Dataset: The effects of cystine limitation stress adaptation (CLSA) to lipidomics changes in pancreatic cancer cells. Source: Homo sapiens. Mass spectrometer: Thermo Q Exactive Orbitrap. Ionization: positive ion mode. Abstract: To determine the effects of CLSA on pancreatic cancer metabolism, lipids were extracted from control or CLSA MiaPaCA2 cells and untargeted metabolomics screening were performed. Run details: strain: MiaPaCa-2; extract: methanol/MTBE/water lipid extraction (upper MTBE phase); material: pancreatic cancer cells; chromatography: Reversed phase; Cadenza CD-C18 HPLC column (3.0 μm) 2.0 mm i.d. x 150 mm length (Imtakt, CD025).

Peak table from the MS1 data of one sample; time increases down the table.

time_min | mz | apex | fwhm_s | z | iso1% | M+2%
15.06 | 442.2794 | 3.5e5 | 33 | - | - | -
15.10 | 447.3464 | 5.2e6 | 11 | 1 | 46 | -
15.10 | 534.4514 | 4.4e6 | 11 | 1 | 46 | -
15.10 | 170.1539 | 3.8e6 | 385 | - | - | -
15.10 | 506.4201 | 3.7e6 | 11 | 1 | 35 | -
15.10 | 520.4358 | 3.0e6 | 11 | 1 | 38 | -
15.10 | 750.5630 | 1.7e6 | 11 | - | - | -
15.10 | 592.4694 | 9.0e5 | 12 | - | - | -
15.10 | 448.3900 | 8.3e5 | 10 | - | - | -
15.10 | 458.3109 | 7.8e5 | 166 | - | - | -
15.10 | 154.1588 | 5.2e5 | 106 | - | - | -
15.10 | 292.2114 | 5.2e5 | 17 | - | - | -
15.10 | 141.0908 | 4.7e5 | 15 | - | - | -
15.10 | 164.1433 | 4.3e5 | 22 | - | - | -
15.10 | 190.1071 | 4.2e5 | 16 | - | - | -
15.14 | 330.1907 | 5.6e5 | 35 | - | - | -
15.14 | 858.5319 | 4.8e5 | 9 | - | - | -
15.14 | 331.2305 | 4.6e5 | 24 | - | - | -
15.14 | 802.5929 | 4.1e5 | 21 | - | - | -
15.14 | 165.0909 | 3.8e5 | 58 | - | - | -
15.14 | 490.2646 | 3.8e5 | 27 | - | - | -
15.20 | 320.2427 | 4.8e5 | 34 | - | - | -
15.20 | 239.1274 | 3.6e5 | 71 | - | - | -
15.22 | 792.5738 | 3.2e6 | 11 | - | - | -
15.22 | 508.3119 | 9.7e5 | 259 | - | - | -
15.22 | 798.5613 | 7.7e5 | 10 | - | - | -
15.22 | 186.2300 | 3.5e5 | 29 | - | - | -
15.27 | 828.5526 | 1.9e6 | 14 | 1 | 51 | -
15.27 | 546.3633 | 5.4e5 | 40 | - | - | -
15.27 | 394.2069 | 3.9e5 | 59 | - | - | -
15.32 | 394.2796 | 5.1e5 | 22 | - | - | -
15.32 | 167.1066 | 4.1e5 | 43 | - | - | -
15.32 | 532.3109 | 3.6e5 | 30 | - | - | -
15.38 | 752.5217 | 2.3e6 | 12 | 1 | 42 | -
15.38 | 344.2428 | 2.2e6 | 183 | - | - | -
15.38 | 774.5635 | 9.8e5 | 20 | 1 | 50 | -
15.38 | 522.3270 | 9.8e5 | 113 | - | - | -
15.38 | 448.3269 | 8.0e5 | 122 | - | - | -
15.38 | 800.5787 | 7.0e5 | 24 | 1 | 51 | -
15.38 | 477.3250 | 6.2e5 | 22 | - | - | -
15.38 | 564.3739 | 3.5e5 | 20 | - | - | -
15.43 | 854.5681 | 1.7e6 | 11 | - | - | -
15.43 | 566.4537 | 1.6e6 | 11 | - | - | -
15.43 | 438.2693 | 6.0e5 | 42 | - | - | -
15.43 | 562.4825 | 4.9e5 | 19 | - | - | -
15.43 | 516.3166 | 4.6e5 | 83 | - | - | -
15.43 | 188.1643 | 4.0e5 | 24 | - | - | -
15.47 | 393.3382 | 2.9e6 | 11 | - | - | -
15.47 | 153.1384 | 2.7e6 | 18 | 1 | 16 | -
15.47 | 332.2066 | 2.0e6 | 322 | - | - | -
15.47 | 522.3914 | 1.1e6 | 11 | - | - | -
15.47 | 433.2989 | 1.1e6 | 179 | - | - | -
15.47 | 360.2741 | 1.0e6 | 176 | - | - | -
15.47 | 430.3163 | 9.5e5 | 317 | - | - | -
15.47 | 169.1698 | 8.2e5 | 164 | - | - | -
15.47 | 314.2323 | 8.2e5 | 174 | - | - | -
15.47 | 504.3166 | 7.8e5 | 122 | - | - | -
15.47 | 318.2635 | 6.0e5 | 29 | - | - | -
15.51 | 372.2743 | 1.6e6 | 279 | 1 | 16 | -
15.51 | 302.1961 | 1.4e6 | 322 | - | - | -
15.51 | 734.5318 | 1.2e6 | 11 | - | - | -
15.51 | 661.5274 | 1.2e6 | 11 | - | - | -
15.51 | 194.1539 | 1.0e6 | 202 | - | - | -
15.51 | 181.1697 | 7.5e5 | 61 | - | - | -
15.51 | 364.2565 | 7.1e5 | 30 | - | - | -
15.51 | 141.1384 | 7.0e5 | 94 | - | - | -
15.51 | 272.2216 | 6.8e5 | 69 | - | - | -
15.51 | 188.2281 | 6.5e5 | 46 | - | - | -
15.51 | 314.2685 | 5.4e5 | 28 | - | - | -
15.51 | 323.1890 | 5.2e5 | 48 | - | - | -
15.51 | 419.2381 | 4.1e5 | 28 | - | - | -
15.56 | 167.1542 | 1.2e6 | 228 | - | - | -
15.56 | 166.1225 | 1.1e6 | 103 | - | - | -
15.56 | 433.2534 | 5.3e5 | 24 | - | - | -
15.56 | 410.2381 | 4.9e5 | 26 | - | - | -
15.56 | 338.1804 | 4.1e5 | 18 | - | - | -
15.62 | 153.1384 | 3.2e6 | 38 | - | - | -
15.62 | 195.1854 | 5.7e5 | 60 | - | - | -
15.62 | 377.2267 | 3.5e5 | 30 | - | - | -
15.62 | 331.1855 | 3.4e5 | 47 | - | - | -
15.67 | 728.5213 | 3.6e6 | 18 | 1 | 41 | -
15.67 | 143.1541 | 4.8e5 | 40 | - | - | -
15.73 | 712.5266 | 1.8e6 | 11 | - | - | -
15.73 | 874.5424 | 9.3e5 | 11 | - | - | -
15.73 | 173.2092 | 8.6e5 | 69 | - | - | -
15.73 | 687.5428 | 5.6e5 | 14 | - | - | -
15.73 | 286.2010 | 5.5e5 | 41 | - | - | -
15.73 | 179.1064 | 4.4e5 | 21 | - | - | -
15.73 | 305.2149 | 3.7e5 | 59 | - | - | -
15.73 | 442.3158 | 3.6e5 | 85 | - | - | -
15.73 | 546.3270 | 3.4e5 | 35 | - | - | -
15.73 | 280.1622 | 3.4e5 | 86 | - | - | -
15.77 | 198.1852 | 4.0e6 | 398 | - | - | -
15.77 | 184.1696 | 3.3e6 | 421 | - | - | -
15.77 | 516.3525 | 4.1e5 | 24 | - | - | -
15.77 | 578.3532 | 3.4e5 | 22 | - | - | -
15.81 | 736.4900 | 9.0e5 | 11 | - | - | -
15.86 | 408.2954 | 8.6e5 | 51 | - | - | -
15.86 | 550.3582 | 7.5e5 | 48 | - | - | -
15.91 | 172.2059 | 5.8e6 | 335 | - | - | -
